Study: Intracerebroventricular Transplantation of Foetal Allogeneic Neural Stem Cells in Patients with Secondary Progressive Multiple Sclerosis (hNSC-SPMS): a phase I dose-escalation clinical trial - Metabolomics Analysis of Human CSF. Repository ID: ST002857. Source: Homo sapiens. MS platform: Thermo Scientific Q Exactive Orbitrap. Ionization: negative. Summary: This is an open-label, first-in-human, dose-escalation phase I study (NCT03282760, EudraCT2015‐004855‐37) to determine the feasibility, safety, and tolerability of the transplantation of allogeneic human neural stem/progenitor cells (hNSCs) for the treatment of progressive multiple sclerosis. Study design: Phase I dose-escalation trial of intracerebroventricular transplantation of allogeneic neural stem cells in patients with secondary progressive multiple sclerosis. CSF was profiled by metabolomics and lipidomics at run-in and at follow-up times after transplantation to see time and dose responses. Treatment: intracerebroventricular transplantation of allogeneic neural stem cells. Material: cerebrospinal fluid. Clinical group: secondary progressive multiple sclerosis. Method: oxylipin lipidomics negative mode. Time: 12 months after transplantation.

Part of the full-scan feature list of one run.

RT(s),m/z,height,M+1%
243,427.2852,3.4e4,-
243,525.0413,3.0e4,-
243,391.2852,6.0e4,-
243,138.0260,4.2e4,-
243,358.0141,2.2e4,-
244,451.0405,4.1e4,-
244,259.1187,2.6e4,-
244,495.0489,3.0e5,41
244,450.0432,6.1e4,-
244,313.6622,5.6e4,-
244,485.0196,4.9e4,-
244,487.0171,3.1e4,-
244,393.1048,3.3e4,-
244,385.0815,3.2e4,-
244,541.0365,2.7e4,-
244,500.0904,2.4e4,-
245,423.1929,2.4e4,-
245,215.0534,2.1e4,-
245,241.2169,2.1e4,-
246,277.1809,8.3e4,-
246,315.1811,4.9e4,-
246,215.1648,1.0e5,16
246,209.0123,5.9e4,-
246,371.2441,5.8e4,-
246,249.9781,3.8e4,-
246,239.1650,2.4e4,-
246,425.0535,1.3e5,30
246,301.0059,1.3e5,-
246,569.1714,9.3e4,30
246,315.0216,8.2e4,-
246,302.0226,4.2e4,-
246,571.1117,3.5e4,-
246,239.4451,2.8e4,-
246,316.9482,2.3e4,-
246,365.0346,2.2e4,-
247,431.0328,2.7e5,33
247,374.0452,1.5e5,-
247,419.0509,1.5e5,31
247,747.3758,9.5e4,42
247,375.0416,8.7e4,20
247,247.1702,7.5e4,-
247,367.0141,4.2e4,25
247,303.0031,2.1e4,-
247,316.0203,2.1e4,-
247,285.2073,1.6e5,17
247,307.1895,2.6e4,-
247,333.2077,2.2e4,-
247,255.1603,2.1e4,-
247,309.2071,2.0e4,-
248,459.2732,7.7e4,-
248,447.3117,5.8e4,-
248,329.0735,5.5e4,-
248,437.2909,3.5e4,-
248,427.2621,2.5e4,-
248,525.0413,5.6e4,43
248,300.2181,3.8e4,-
248,434.9909,2.8e4,-
248,431.3179,8.8e4,28
248,477.3230,4.0e4,40
248,127.0377,2.4e4,-
248,499.3050,2.3e4,-
249,497.2888,1.9e5,31
249,393.1511,6.3e4,-
249,487.2599,3.5e4,-
249,565.2764,3.0e4,-
249,315.1345,3.0e4,-
249,387.1342,2.2e4,-
249,317.1065,2.1e4,-
249,467.2741,2.0e4,-
249,475.3066,3.0e5,32
249,277.1446,7.4e4,-
249,465.2775,5.6e4,-
249,311.0630,4.9e4,-
249,479.2837,3.9e4,-
250,575.0701,2.5e4,-
250,387.2390,6.2e4,-
250,503.0309,3.1e5,37
250,307.1587,2.3e5,14
250,304.9644,2.2e5,-
250,423.0095,2.0e5,28
250,495.0490,9.1e4,28
250,232.9244,8.9e4,-
250,627.0369,6.7e4,50
250,512.9786,5.2e4,-
250,434.9624,3.5e4,-
250,380.9966,3.1e4,-
250,453.0374,2.1e4,-
251,557.0856,7.7e4,44
251,350.9697,5.2e4,-
251,347.0114,3.9e4,-
251,274.9719,3.7e4,-
251,305.9635,3.6e4,-
251,507.0284,3.5e4,-
251,313.1814,2.6e4,-
251,530.0498,2.6e4,-
251,256.2361,2.2e4,-
252,271.2280,1.5e5,19
252,507.2236,8.0e4,28
252,303.9886,4.3e4,-
252,289.9369,4.3e4,-
